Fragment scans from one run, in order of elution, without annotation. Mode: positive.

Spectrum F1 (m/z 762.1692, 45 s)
mz=463.1441 int=100 / mz=739.9697 int=11 / mz=464.1418 int=11 / mz=303.0494 int=10 / mz=721.9544 int=9 / mz=540.0001 int=8 / mz=317.0762 int=6 / mz=85.0279 int=6 / mz=331.1036 int=6 / mz=695.9733 int=5 / mz=324.0255 int=5 / mz=675.9476 int=5 / mz=463.0829 int=5 / mz=419.0273 int=4 / mz=622.0248 int=4 / mz=649.1149 int=4 / mz=677.9878 int=4 / mz=111.0455 int=4

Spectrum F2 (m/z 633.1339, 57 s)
mz=633.1423 int=100 / mz=331.0992 int=63 / mz=303.0503 int=33 / mz=622.0279 int=19 / mz=395.0315 int=16 / mz=325.0282 int=13 / mz=377.0175 int=9 / mz=332.1008 int=9 / mz=304.0565 int=7 / mz=487.0787 int=7 / mz=324.0258 int=7 / mz=219.0175 int=7 / mz=237.0278 int=6 / mz=419.0274 int=5 / mz=631.0900 int=5 / mz=503.0485 int=4 / mz=401.0201 int=3 / mz=177.0101 int=3

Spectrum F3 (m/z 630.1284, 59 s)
mz=303.0475 int=100 / mz=331.1001 int=56 / mz=395.0294 int=30 / mz=219.0164 int=21 / mz=377.0158 int=17 / mz=325.0329 int=14 / mz=419.0316 int=14 / mz=503.0545 int=12 / mz=201.0079 int=11 / mz=324.0213 int=11 / mz=304.0505 int=10 / mz=485.0361 int=10 / mz=185.0110 int=9 / mz=237.0278 int=9 / mz=203.0211 int=7 / mz=129.0547 int=6 / mz=487.0887 int=6 / mz=347.0651 int=6

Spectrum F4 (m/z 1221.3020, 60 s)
mz=303.0495 int=100 / mz=304.0527 int=18 / mz=465.1035 int=11 / mz=129.0534 int=3 / mz=466.1064 int=3

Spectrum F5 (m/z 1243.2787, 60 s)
mz=633.1400 int=100 / mz=634.1447 int=30 / mz=303.0472 int=13 / mz=629.0482 int=6 / mz=635.1435 int=5 / mz=331.1007 int=3 / mz=304.0529 int=3 / mz=649.1078 int=3 / mz=633.0274 int=3 / mz=631.0963 int=2

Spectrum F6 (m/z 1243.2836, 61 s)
mz=633.1431 int=100 / mz=634.1484 int=36 / mz=303.0508 int=11 / mz=635.1473 int=7 / mz=629.0540 int=5 / mz=331.0993 int=4 / mz=304.0490 int=3 / mz=649.1033 int=2 / mz=630.0664 int=2

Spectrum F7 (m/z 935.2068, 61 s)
mz=303.0517 int=100 / mz=649.1036 int=66 / mz=631.0920 int=22 / mz=650.1159 int=21 / mz=334.0639 int=14 / mz=365.0713 int=12 / mz=219.0148 int=11 / mz=237.0291 int=11 / mz=476.0836 int=11 / mz=633.1365 int=11 / mz=347.0595 int=10 / mz=305.0556 int=9 / mz=419.0243 int=9 / mz=304.0568 int=9 / mz=651.1128 int=8 / mz=503.0397 int=8 / mz=303.0077 int=8 / mz=632.0967 int=7

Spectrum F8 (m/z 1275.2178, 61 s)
mz=519.0240 int=100 / mz=658.0032 int=84 / mz=659.0063 int=45 / mz=665.0822 int=41 / mz=520.0262 int=38 / mz=503.0208 int=18 / mz=666.0867 int=15 / mz=667.0859 int=13 / mz=634.1407 int=12 / mz=633.1345 int=11 / mz=660.0235 int=11 / mz=521.0233 int=9 / mz=518.0165 int=8 / mz=428.9801 int=8 / mz=443.0026 int=8 / mz=363.0380 int=7 / mz=303.0491 int=7 / mz=517.0292 int=7

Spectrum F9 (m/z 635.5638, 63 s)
mz=633.1436 int=100 / mz=331.0993 int=74 / mz=303.0494 int=45 / mz=622.0298 int=44 / mz=377.0174 int=20 / mz=395.0300 int=15 / mz=325.0329 int=15 / mz=324.0194 int=11 / mz=332.0995 int=10 / mz=623.0327 int=9 / mz=487.0744 int=9 / mz=219.0152 int=8 / mz=245.0297 int=7 / mz=304.0536 int=7 / mz=539.9949 int=6 / mz=503.0378 int=6 / mz=333.1030 int=5 / mz=337.2026 int=5

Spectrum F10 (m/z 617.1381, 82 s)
mz=331.1019 int=100 / mz=540.0049 int=71 / mz=477.9950 int=30 / mz=309.0376 int=26 / mz=393.9782 int=19 / mz=331.9565 int=18 / mz=335.1669 int=18 / mz=475.9904 int=17 / mz=339.2266 int=17 / mz=558.0121 int=16 / mz=308.0249 int=15 / mz=351.9571 int=14 / mz=332.1094 int=14 / mz=185.0434 int=14 / mz=287.9502 int=13 / mz=125.9934 int=11 / mz=349.9622 int=11 / mz=175.1170 int=11

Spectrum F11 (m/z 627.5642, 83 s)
mz=624.0364 int=100 / mz=622.0384 int=82 / mz=625.0431 int=54 / mz=361.0243 int=42 / mz=287.0606 int=37 / mz=379.0342 int=32 / mz=623.0399 int=19 / mz=237.0309 int=17 / mz=542.0126 int=16 / mz=487.0534 int=15 / mz=403.0517 int=11 / mz=185.0149 int=10 / mz=540.0052 int=9 / mz=415.9866 int=8 / mz=98.9736 int=8 / mz=616.0970 int=8 / mz=615.1088 int=8 / mz=541.0183 int=8

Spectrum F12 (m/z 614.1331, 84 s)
mz=287.0558 int=100 / mz=331.0979 int=75 / mz=303.0478 int=34 / mz=309.0354 int=33 / mz=288.0581 int=27 / mz=308.0287 int=24 / mz=219.0151 int=24 / mz=471.0911 int=19 / mz=379.0293 int=14 / mz=487.0594 int=13 / mz=289.0615 int=12 / mz=203.0258 int=11 / mz=361.0173 int=11 / mz=332.0971 int=10 / mz=177.0036 int=10 / mz=179.0242 int=9 / mz=558.0290 int=9 / mz=161.0133 int=8

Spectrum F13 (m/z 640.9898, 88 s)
mz=602.0269 int=100 / mz=603.0266 int=17 / mz=562.0133 int=15 / mz=517.9963 int=13 / mz=393.9781 int=11 / mz=582.0243 int=11 / mz=540.0154 int=9 / mz=637.9810 int=9 / mz=455.9905 int=8 / mz=604.0389 int=7 / mz=538.0206 int=7 / mz=337.2060 int=6 / mz=386.9459 int=6 / mz=583.0284 int=6 / mz=395.9642 int=6 / mz=414.9594 int=6 / mz=622.0112 int=6 / mz=349.9653 int=5

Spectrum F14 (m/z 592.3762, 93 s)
mz=574.3722 int=100 / mz=576.3949 int=52 / mz=575.3723 int=40 / mz=287.0567 int=15 / mz=112.0748 int=11 / mz=577.3918 int=9 / mz=253.1942 int=8 / mz=255.2083 int=8 / mz=355.1948 int=7 / mz=251.1826 int=7 / mz=335.1706 int=6 / mz=592.3739 int=6 / mz=574.2498 int=5 / mz=328.1711 int=5 / mz=334.1645 int=5

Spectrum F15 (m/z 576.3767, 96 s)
mz=140.1063 int=100 / mz=414.3368 int=82 / mz=276.9953 int=68 / mz=301.0035 int=59 / mz=113.0755 int=51 / mz=112.0723 int=44 / mz=159.1164 int=44 / mz=124.1107 int=41 / mz=457.3492 int=38 / mz=161.1292 int=38 / mz=339.2212 int=38 / mz=337.2020 int=38 / mz=479.7117 int=35

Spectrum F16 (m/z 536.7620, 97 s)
mz=527.7629 int=100 / mz=528.2626 int=49 / mz=112.0732 int=24 / mz=414.3352 int=23 / mz=528.7629 int=19 / mz=145.0482 int=6 / mz=529.2666 int=6 / mz=161.1329 int=6 / mz=415.3401 int=6 / mz=124.1109 int=4 / mz=479.1345 int=4 / mz=115.0390 int=3 / mz=526.7532 int=3 / mz=456.1988 int=3 / mz=113.0783 int=3 / mz=84.0801 int=3 / mz=133.0487 int=3 / mz=107.0840 int=2

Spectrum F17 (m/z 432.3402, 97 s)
mz=414.3362 int=100 / mz=415.3370 int=25 / mz=112.0741 int=15 / mz=161.1309 int=5 / mz=416.3440 int=4 / mz=273.2211 int=4 / mz=255.2133 int=3 / mz=271.2021 int=3 / mz=412.3180 int=3 / mz=124.1122 int=2 / mz=157.1046 int=2 / mz=140.1082 int=2

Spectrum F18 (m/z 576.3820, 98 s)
mz=576.3890 int=100 / mz=112.0750 int=25 / mz=414.3398 int=15 / mz=379.0322 int=13 / mz=216.9769 int=6 / mz=301.0052 int=6 / mz=234.9940 int=6 / mz=339.2362 int=5 / mz=140.1007 int=5 / mz=124.1084 int=5 / mz=277.0058 int=4 / mz=276.9749 int=3 / mz=255.2090 int=3 / mz=276.9552 int=3 / mz=241.0704 int=3 / mz=361.0306 int=3 / mz=337.1997 int=3 / mz=165.0058 int=3

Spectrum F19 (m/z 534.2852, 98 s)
mz=527.7642 int=100 / mz=414.3377 int=52 / mz=528.2607 int=39 / mz=112.0745 int=31 / mz=415.3413 int=14 / mz=528.7631 int=9 / mz=145.0464 int=8 / mz=127.0381 int=7 / mz=115.0383 int=6 / mz=457.2033 int=6 / mz=253.1938 int=6 / mz=479.1326 int=5 / mz=161.1323 int=5 / mz=140.1084 int=5 / mz=526.7575 int=4 / mz=113.0816 int=4 / mz=241.0656 int=4 / mz=446.7352 int=4

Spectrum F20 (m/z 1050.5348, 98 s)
mz=1032.5347 int=100 / mz=1033.5355 int=62 / mz=1034.5424 int=18 / mz=1032.4358 int=6 / mz=1035.5466 int=5 / mz=1032.3217 int=5 / mz=1030.5233 int=5 / mz=271.2015 int=4 / mz=576.3829 int=4 / mz=1031.5298 int=3 / mz=1048.5505 int=3 / mz=325.1047 int=3 / mz=1033.3982 int=3 / mz=414.3370 int=2 / mz=622.0214 int=2 / mz=431.3312 int=2 / mz=145.0293 int=2 / mz=575.3803 int=2

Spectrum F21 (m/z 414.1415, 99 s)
mz=221.1076 int=100 / mz=247.1217 int=24 / mz=222.1074 int=21 / mz=112.0720 int=17 / mz=366.1840 int=9 / mz=339.2167 int=8 / mz=172.0985 int=7 / mz=118.0662 int=6 / mz=269.0769 int=5 / mz=255.2122 int=5 / mz=196.0670 int=5 / mz=329.1965 int=4 / mz=113.0782 int=4

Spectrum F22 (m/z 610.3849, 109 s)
mz=592.3842 int=100 / mz=255.2117 int=43 / mz=463.0843 int=25 / mz=303.0520 int=24 / mz=610.3901 int=20 / mz=593.3845 int=19 / mz=435.2786 int=18 / mz=355.0665 int=9 / mz=545.3467 int=9 / mz=85.0273 int=9 / mz=91.0357 int=8 / mz=273.2110 int=7 / mz=178.1178 int=7 / mz=464.0862 int=7 / mz=574.3700 int=7 / mz=429.0854 int=7 / mz=255.2407 int=6 / mz=385.0677 int=6

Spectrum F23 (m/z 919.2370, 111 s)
mz=303.0500 int=100 / mz=177.0540 int=49 / mz=304.0533 int=20 / mz=291.0847 int=16 / mz=245.0792 int=10 / mz=167.0327 int=9 / mz=178.0574 int=4 / mz=292.0869 int=4 / mz=97.0278 int=4 / mz=309.0988 int=4 / mz=465.0974 int=3 / mz=246.0824 int=2 / mz=305.0484 int=2 / mz=622.0364 int=2

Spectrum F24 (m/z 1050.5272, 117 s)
mz=1050.5426 int=100 / mz=432.3496 int=11 / mz=1032.5520 int=6 / mz=1033.5468 int=6 / mz=412.3246 int=5 / mz=140.1037 int=5 / mz=1048.5391 int=5 / mz=1034.5599 int=4 / mz=1032.4868 int=4 / mz=211.1111 int=4 / mz=622.0192 int=4 / mz=241.0775 int=3

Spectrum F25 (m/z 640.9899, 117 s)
mz=602.0240 int=100 / mz=603.0210 int=17 / mz=539.9997 int=11 / mz=582.0110 int=11 / mz=455.9883 int=8 / mz=538.0113 int=7 / mz=601.9603 int=6 / mz=175.0347 int=6 / mz=518.0051 int=6 / mz=637.9747 int=6 / mz=331.0505 int=6 / mz=177.0508 int=6 / mz=319.1894 int=5 / mz=272.9521 int=5 / mz=413.9748 int=4 / mz=272.1249 int=4

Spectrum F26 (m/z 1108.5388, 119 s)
mz=1108.5497 int=100 / mz=1048.5341 int=59 / mz=1049.5524 int=30 / mz=1090.5112 int=11 / mz=1050.5494 int=9 / mz=1030.5339 int=8 / mz=273.2256 int=7 / mz=165.0890 int=7 / mz=259.0873 int=7 / mz=163.0583 int=7 / mz=1051.5458 int=7 / mz=115.0393 int=6 / mz=145.0450 int=6 / mz=472.3404 int=6 / mz=166.0891 int=5 / mz=1090.4346 int=5 / mz=173.1352 int=5 / mz=412.3104 int=4

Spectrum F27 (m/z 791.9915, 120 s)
mz=263.1383 int=100 / mz=110.0702 int=52 / mz=310.1401 int=21 / mz=264.1447 int=17 / mz=492.2193 int=16 / mz=311.1356 int=15 / mz=283.1410 int=15 / mz=464.2179 int=13 / mz=382.1788 int=10 / mz=443.2020 int=10 / mz=350.1457 int=10 / mz=400.1938 int=9 / mz=213.0835 int=9 / mz=155.0766 int=9 / mz=273.1375 int=9 / mz=729.9327 int=9 / mz=312.1451 int=8 / mz=577.7753 int=8

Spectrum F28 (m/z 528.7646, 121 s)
mz=528.7705 int=100 / mz=416.3517 int=27 / mz=161.1307 int=19 / mz=457.2048 int=17 / mz=255.2099 int=15 / mz=519.7640 int=12 / mz=417.3544 int=8 / mz=520.2676 int=7 / mz=145.0490 int=7 / mz=479.1374 int=7 / mz=115.0369 int=6 / mz=457.7035 int=5 / mz=273.2199 int=4 / mz=126.1262 int=4 / mz=127.0386 int=4 / mz=147.1138 int=4 / mz=97.0270 int=3 / mz=114.0904 int=3

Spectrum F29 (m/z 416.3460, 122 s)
mz=416.3504 int=100 / mz=161.1314 int=32 / mz=273.2213 int=28 / mz=255.2110 int=17 / mz=398.3391 int=17 / mz=399.3423 int=6 / mz=274.2238 int=6 / mz=256.2137 int=6 / mz=414.3354 int=5 / mz=147.1149 int=5 / mz=162.1376 int=4 / mz=159.1183 int=3 / mz=135.1132 int=3 / mz=145.0984 int=3 / mz=331.2130 int=3 / mz=133.1004 int=3 / mz=215.1829 int=2 / mz=173.1259 int=2

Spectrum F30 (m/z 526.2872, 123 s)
mz=416.3516 int=100 / mz=417.3543 int=48 / mz=161.1318 int=44 / mz=255.2086 int=38 / mz=127.0366 int=24 / mz=457.2051 int=17 / mz=479.1375 int=17 / mz=147.1186 int=15 / mz=97.0259 int=14 / mz=519.7590 int=14 / mz=145.0490 int=14 / mz=133.0486 int=10 / mz=273.2167 int=10 / mz=163.0617 int=10 / mz=115.0368 int=9 / mz=256.2130 int=9 / mz=173.1300 int=8 / mz=159.1199 int=8

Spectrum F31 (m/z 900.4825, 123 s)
mz=900.4926 int=100 / mz=255.2119 int=10 / mz=287.0557 int=9 / mz=163.0584 int=6 / mz=622.0392 int=5 / mz=595.1128 int=5 / mz=145.0518 int=5 / mz=414.3313 int=5 / mz=256.2144 int=5 / mz=303.0586 int=4 / mz=273.2187 int=4 / mz=396.3232 int=4 / mz=127.0391 int=3 / mz=415.3363 int=3 / mz=147.1154 int=3 / mz=177.0478 int=2 / mz=168.0671 int=2 / mz=257.2182 int=2

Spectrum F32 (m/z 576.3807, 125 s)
mz=576.3877 int=100 / mz=255.2100 int=32 / mz=161.1314 int=7 / mz=435.2729 int=6 / mz=256.2133 int=6 / mz=147.1160 int=4 / mz=396.3241 int=4 / mz=414.3328 int=3 / mz=273.2202 int=3 / mz=415.3376 int=2 / mz=142.1191 int=2 / mz=436.2807 int=2 / mz=173.1327 int=2 / mz=145.0999 int=2 / mz=159.1158 int=2 / mz=187.1471 int=1 / mz=397.3285 int=1 / mz=135.1152 int=1

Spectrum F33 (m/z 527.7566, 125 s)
mz=527.7623 int=100 / mz=161.1319 int=42 / mz=457.2067 int=41 / mz=414.3325 int=27 / mz=142.1216 int=23 / mz=255.2111 int=21 / mz=457.7068 int=18 / mz=127.0372 int=14 / mz=145.1010 int=13 / mz=479.1315 int=12 / mz=145.0474 int=12 / mz=112.1105 int=12 / mz=415.3415 int=10 / mz=133.1012 int=9 / mz=115.0381 int=8 / mz=105.0690 int=8 / mz=140.1042 int=8 / mz=159.1141 int=8

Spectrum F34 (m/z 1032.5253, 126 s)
mz=1032.5383 int=100 / mz=414.3329 int=5 / mz=255.2102 int=4 / mz=415.3424 int=3 / mz=396.3295 int=3 / mz=163.0592 int=2 / mz=1029.5077 int=2 / mz=576.3890 int=2 / mz=145.0516 int=2 / mz=256.2118 int=2 / mz=1030.5231 int=1 / mz=97.0260 int=1 / mz=273.2182 int=1 / mz=435.2693 int=1 / mz=1028.5155 int=1 / mz=133.0476 int=1 / mz=325.1107 int=1 / mz=142.1217 int=1

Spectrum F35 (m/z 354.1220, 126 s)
mz=210.0359 int=100 / mz=253.0782 int=92 / mz=221.1064 int=55 / mz=211.0365 int=19 / mz=279.0951 int=17 / mz=254.0831 int=12 / mz=247.1229 int=11 / mz=209.0260 int=8 / mz=222.1111 int=7 / mz=280.0970 int=5 / mz=255.0827 int=5 / mz=212.0322 int=3 / mz=248.1287 int=2 / mz=227.0616 int=2

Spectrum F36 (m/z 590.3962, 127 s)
mz=255.2095 int=100 / mz=572.3927 int=61 / mz=140.1069 int=40 / mz=161.1292 int=40 / mz=573.4014 int=34 / mz=588.3845 int=29 / mz=253.1976 int=28 / mz=256.2177 int=26 / mz=271.2051 int=23 / mz=138.1226 int=21 / mz=587.3807 int=20 / mz=157.0991 int=20 / mz=569.3657 int=18 / mz=574.3941 int=17 / mz=435.2732 int=15 / mz=273.2234 int=14 / mz=175.1466 int=13 / mz=254.1976 int=13

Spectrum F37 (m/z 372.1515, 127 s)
mz=176.0802 int=100 / mz=148.0501 int=65 / mz=177.0814 int=15 / mz=148.0863 int=13 / mz=355.9535 int=4 / mz=133.0753 int=4 / mz=247.9342 int=3 / mz=288.9348 int=3 / mz=209.0810 int=3 / mz=197.0811 int=2 / mz=161.1299 int=2 / mz=219.0166 int=2 / mz=270.9727 int=2 / mz=157.0106 int=2 / mz=265.9483 int=2

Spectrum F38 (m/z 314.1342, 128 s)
mz=145.0265 int=100 / mz=177.0537 int=71 / mz=121.0634 int=58 / mz=149.0586 int=22 / mz=117.0315 int=19 / mz=103.0520 int=18 / mz=146.0302 int=10 / mz=122.0660 int=9 / mz=178.0551 int=8 / mz=91.0518 int=6 / mz=93.0680 int=6 / mz=89.0374 int=5 / mz=147.0424 int=4 / mz=220.0900 int=3 / mz=150.0634 int=3 / mz=194.0754 int=2

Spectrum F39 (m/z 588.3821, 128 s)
mz=588.3891 int=100 / mz=570.3763 int=92 / mz=255.2083 int=40 / mz=136.1104 int=35 / mz=571.3831 int=35 / mz=134.0959 int=29 / mz=572.3833 int=14 / mz=558.0193 int=12 / mz=161.1311 int=11 / mz=256.2141 int=9 / mz=435.2743 int=8 / mz=140.1064 int=5 / mz=253.1960 int=5 / mz=135.1001 int=5 / mz=137.1137 int=4 / mz=570.2733 int=4 / mz=574.3710 int=3 / mz=390.3163 int=3

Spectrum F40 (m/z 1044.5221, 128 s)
mz=1026.5259 int=100 / mz=1027.5315 int=41 / mz=1030.5264 int=33 / mz=255.2127 int=27 / mz=134.0941 int=24 / mz=1028.5245 int=22 / mz=253.1952 int=19 / mz=410.3066 int=18 / mz=163.0566 int=17 / mz=412.3245 int=17 / mz=603.0771 int=16 / mz=604.0851 int=16 / mz=140.1029 int=14 / mz=259.0847 int=12 / mz=488.1773 int=12 / mz=256.2173 int=12 / mz=223.1089 int=11 / mz=273.2218 int=11

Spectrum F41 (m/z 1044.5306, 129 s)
mz=1044.5386 int=100 / mz=140.1075 int=15 / mz=1026.5267 int=14 / mz=1027.5341 int=13 / mz=603.0801 int=12 / mz=255.2097 int=12 / mz=1030.5210 int=11 / mz=163.0593 int=8 / mz=303.0515 int=8 / mz=145.0476 int=8 / mz=1028.5326 int=7 / mz=136.1128 int=6 / mz=394.3081 int=6 / mz=412.3205 int=6 / mz=271.2011 int=6 / mz=115.0383 int=5 / mz=273.2209 int=5 / mz=721.5009 int=5

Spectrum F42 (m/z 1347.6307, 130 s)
mz=399.3256 int=100 / mz=381.3121 int=58 / mz=417.3371 int=53 / mz=271.2035 int=52 / mz=413.3049 int=42 / mz=255.2113 int=36 / mz=295.1030 int=34 / mz=414.3080 int=32 / mz=400.3255 int=26 / mz=597.3995 int=25 / mz=415.3172 int=21 / mz=253.1940 int=18 / mz=418.3416 int=18 / mz=283.2410 int=17 / mz=382.3159 int=15 / mz=435.3456 int=14 / mz=416.3192 int=13 / mz=325.1135 int=12

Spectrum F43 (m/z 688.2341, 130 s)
mz=191.0696 int=100 / mz=602.0257 int=39 / mz=151.0382 int=38 / mz=387.1420 int=24 / mz=355.1141 int=20 / mz=181.0520 int=20 / mz=193.0349 int=17 / mz=163.0754 int=17 / mz=540.0065 int=17 / mz=137.0540 int=15 / mz=519.9999 int=13 / mz=648.9970 int=11 / mz=622.0167 int=11 / mz=356.1260 int=8 / mz=131.0483 int=7 / mz=263.0907 int=7 / mz=329.1367 int=7 / mz=223.0945 int=6

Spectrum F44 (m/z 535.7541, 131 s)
mz=140.1047 int=100 / mz=161.1320 int=51 / mz=255.2061 int=25 / mz=273.2172 int=23 / mz=457.2165 int=21 / mz=147.1153 int=17 / mz=527.2512 int=15 / mz=145.0515 int=15 / mz=479.1288 int=13 / mz=527.7505 int=11 / mz=127.0401 int=11 / mz=526.7618 int=11 / mz=97.0241 int=8 / mz=412.3228 int=8 / mz=213.1621 int=7 / mz=436.2780 int=6 / mz=457.7064 int=6 / mz=107.0850 int=6

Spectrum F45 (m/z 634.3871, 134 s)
mz=574.3740 int=100 / mz=253.1960 int=60 / mz=575.3784 int=51 / mz=634.3874 int=30 / mz=433.2591 int=29 / mz=271.2046 int=26 / mz=149.0947 int=19 / mz=254.2083 int=18 / mz=163.1097 int=12 / mz=434.2610 int=12 / mz=545.3472 int=12 / mz=131.0815 int=11 / mz=556.3589 int=10 / mz=255.2119 int=10 / mz=109.1023 int=9 / mz=546.3505 int=9 / mz=140.1054 int=8 / mz=157.0977 int=8

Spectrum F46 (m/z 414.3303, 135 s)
mz=253.1949 int=100 / mz=396.3244 int=72 / mz=271.2052 int=71 / mz=159.1161 int=31 / mz=254.1960 int=29 / mz=397.3298 int=27 / mz=272.2079 int=25 / mz=157.0988 int=23 / mz=147.1151 int=23 / mz=175.1081 int=19 / mz=126.1266 int=11 / mz=133.0971 int=10 / mz=161.1315 int=9 / mz=183.1146 int=9 / mz=121.1001 int=8 / mz=151.1105 int=8 / mz=412.3181 int=8 / mz=124.1118 int=8

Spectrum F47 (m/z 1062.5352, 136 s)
mz=1062.5479 int=100 / mz=414.3360 int=35 / mz=1032.5466 int=15 / mz=396.3317 int=14 / mz=576.3882 int=12 / mz=1033.5433 int=12 / mz=163.1129 int=11 / mz=1030.4934 int=10 / mz=397.3256 int=10 / mz=1031.5181 int=9 / mz=325.1128 int=8 / mz=415.3365 int=7 / mz=295.0976 int=7 / mz=577.3791 int=7 / mz=253.1910 int=6 / mz=622.0308 int=6 / mz=416.3550 int=6 / mz=175.1219 int=6

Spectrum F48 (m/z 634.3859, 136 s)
mz=574.3729 int=100 / mz=253.1948 int=54 / mz=575.3765 int=36 / mz=634.3945 int=33 / mz=271.2045 int=19 / mz=545.3466 int=18 / mz=149.0952 int=17 / mz=433.2581 int=12 / mz=254.1985 int=12 / mz=616.3818 int=10 / mz=556.3621 int=8 / mz=576.3806 int=8 / mz=157.1009 int=8 / mz=163.1106 int=7 / mz=546.3492 int=7 / mz=131.0838 int=7 / mz=147.1141 int=4 / mz=617.3875 int=4

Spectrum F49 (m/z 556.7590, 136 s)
mz=526.7567 int=100 / mz=253.1946 int=58 / mz=527.2560 int=48 / mz=414.3360 int=43 / mz=149.0949 int=42 / mz=456.1996 int=33 / mz=325.6836 int=25 / mz=363.0571 int=22 / mz=412.3212 int=20 / mz=469.7219 int=19 / mz=163.1112 int=19 / mz=157.1006 int=19 / mz=237.0266 int=18 / mz=388.7006 int=18 / mz=556.7604 int=17 / mz=535.7490 int=17 / mz=527.7615 int=17 / mz=271.2063 int=16

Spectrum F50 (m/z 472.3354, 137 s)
mz=271.2041 int=100 / mz=412.3203 int=81 / mz=414.3362 int=61 / mz=273.2200 int=57 / mz=253.1945 int=55 / mz=149.0943 int=41 / mz=413.3263 int=28 / mz=383.2926 int=23 / mz=472.3384 int=21 / mz=394.3071 int=19 / mz=161.1303 int=19 / mz=272.2097 int=17 / mz=157.1003 int=15 / mz=254.1936 int=15 / mz=255.2054 int=14 / mz=131.0857 int=14 / mz=385.3047 int=13 / mz=162.1302 int=13

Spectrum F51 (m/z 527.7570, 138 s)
mz=527.7629 int=100 / mz=518.7581 int=10 / mz=414.3359 int=8 / mz=519.2573 int=7 / mz=456.1973 int=6 / mz=253.1947 int=5 / mz=519.7576 int=3 / mz=157.1004 int=2 / mz=456.7001 int=2 / mz=415.3398 int=2 / mz=461.7420 int=2 / mz=145.0479 int=2 / mz=479.1355 int=2 / mz=126.1256 int=1 / mz=147.1161 int=1 / mz=127.0373 int=1 / mz=115.0376 int=1 / mz=462.2426 int=1

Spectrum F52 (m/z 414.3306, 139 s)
mz=414.3360 int=100 / mz=253.1944 int=26 / mz=396.3257 int=22 / mz=271.2054 int=20 / mz=161.1313 int=10 / mz=398.3401 int=10 / mz=273.2206 int=10 / mz=157.1002 int=9 / mz=255.2108 int=8 / mz=147.1159 int=7 / mz=397.3260 int=7 / mz=159.1159 int=7 / mz=175.1112 int=5 / mz=254.1985 int=5 / mz=272.2087 int=5 / mz=126.1267 int=4 / mz=145.1006 int=4 / mz=114.0900 int=3

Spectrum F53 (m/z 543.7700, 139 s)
mz=543.7766 int=100 / mz=414.3357 int=73 / mz=474.3576 int=61 / mz=255.2105 int=48 / mz=273.2210 int=34 / mz=145.0480 int=25 / mz=161.1315 int=24 / mz=435.2741 int=21 / mz=416.3515 int=20 / mz=415.3393 int=17 / mz=385.3090 int=16 / mz=127.0371 int=14 / mz=534.7742 int=14 / mz=475.3610 int=14 / mz=149.0948 int=12 / mz=97.0272 int=11 / mz=147.1149 int=10 / mz=472.2104 int=10

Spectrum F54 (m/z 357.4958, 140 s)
mz=237.0276 int=100 / mz=279.0387 int=41 / mz=161.1333 int=40 / mz=261.0270 int=32 / mz=219.0150 int=31 / mz=255.0349 int=29 / mz=255.2116 int=26 / mz=147.1151 int=24 / mz=201.0082 int=22 / mz=238.0307 int=21 / mz=195.0172 int=18 / mz=158.9962 int=18 / mz=159.1177 int=17 / mz=98.9771 int=17 / mz=170.9970 int=15 / mz=177.0071 int=15 / mz=182.9953 int=14 / mz=199.1469 int=13

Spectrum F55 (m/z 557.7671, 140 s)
mz=527.7636 int=100 / mz=457.2054 int=65 / mz=528.2647 int=52 / mz=457.7069 int=30 / mz=161.1314 int=26 / mz=255.2104 int=24 / mz=149.0953 int=23 / mz=528.7671 int=23 / mz=519.2535 int=16 / mz=414.3362 int=15 / mz=145.0483 int=13 / mz=163.1102 int=12 / mz=458.2077 int=11 / mz=518.7573 int=11 / mz=131.0846 int=10 / mz=557.7747 int=10 / mz=416.3527 int=9 / mz=474.3585 int=9

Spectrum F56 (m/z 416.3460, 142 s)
mz=416.3514 int=100 / mz=161.1313 int=21 / mz=273.2205 int=20 / mz=398.3409 int=18 / mz=255.2100 int=15 / mz=399.3432 int=5 / mz=274.2245 int=4 / mz=147.1152 int=3 / mz=256.2138 int=3 / mz=162.1348 int=3 / mz=159.1156 int=2 / mz=126.1263 int=2 / mz=114.0900 int=2 / mz=124.1102 int=1 / mz=173.1316 int=1 / mz=135.1152 int=1 / mz=145.0999 int=1 / mz=163.1105 int=1

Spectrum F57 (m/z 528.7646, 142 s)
mz=528.7711 int=100 / mz=416.3516 int=11 / mz=519.7665 int=11 / mz=457.2061 int=10 / mz=520.2665 int=7 / mz=161.1313 int=5 / mz=457.7072 int=5 / mz=255.2103 int=4 / mz=417.3553 int=3 / mz=520.7667 int=3 / mz=145.0482 int=2 / mz=358.1722 int=2 / mz=462.7523 int=2 / mz=127.0378 int=2 / mz=479.1370 int=1 / mz=458.2094 int=1 / mz=97.0265 int=1 / mz=273.2200 int=1

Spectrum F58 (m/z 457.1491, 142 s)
mz=145.0482 int=100 / mz=127.0373 int=72 / mz=97.0266 int=66 / mz=115.0373 int=66 / mz=85.0268 int=44 / mz=133.0483 int=22 / mz=163.0596 int=20 / mz=109.0272 int=16 / mz=241.0712 int=11 / mz=223.0585 int=9 / mz=259.0798 int=8 / mz=146.0511 int=7 / mz=193.0477 int=6 / mz=295.1011 int=6 / mz=99.0428 int=6 / mz=128.0410 int=5 / mz=98.0302 int=5 / mz=116.0405 int=5

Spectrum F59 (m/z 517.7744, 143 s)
mz=416.3514 int=100 / mz=417.3546 int=27 / mz=255.2100 int=17 / mz=145.0482 int=11 / mz=273.2208 int=8 / mz=161.1311 int=8 / mz=97.0270 int=7 / mz=127.0376 int=6 / mz=115.0375 int=6 / mz=418.3580 int=4 / mz=398.3417 int=4 / mz=85.0260 int=3 / mz=256.2131 int=3 / mz=163.0589 int=3 / mz=147.1157 int=3 / mz=114.0894 int=2 / mz=435.2746 int=2

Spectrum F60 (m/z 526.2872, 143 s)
mz=416.3514 int=100 / mz=519.7664 int=73 / mz=457.2059 int=71 / mz=520.2661 int=46 / mz=161.1316 int=35 / mz=255.2098 int=32 / mz=417.3550 int=27 / mz=457.7077 int=25 / mz=145.0482 int=21 / mz=520.7667 int=14 / mz=462.7507 int=13 / mz=127.0374 int=12 / mz=115.0379 int=11 / mz=97.0266 int=11 / mz=273.2195 int=10 / mz=479.1357 int=10 / mz=358.1720 int=9 / mz=126.1261 int=9

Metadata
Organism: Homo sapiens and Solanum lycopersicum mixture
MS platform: maXis
Material: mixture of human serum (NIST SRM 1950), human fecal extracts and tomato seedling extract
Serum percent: 25
Extract: 70/30 methanol/water, SPE Oasis HLB
Title: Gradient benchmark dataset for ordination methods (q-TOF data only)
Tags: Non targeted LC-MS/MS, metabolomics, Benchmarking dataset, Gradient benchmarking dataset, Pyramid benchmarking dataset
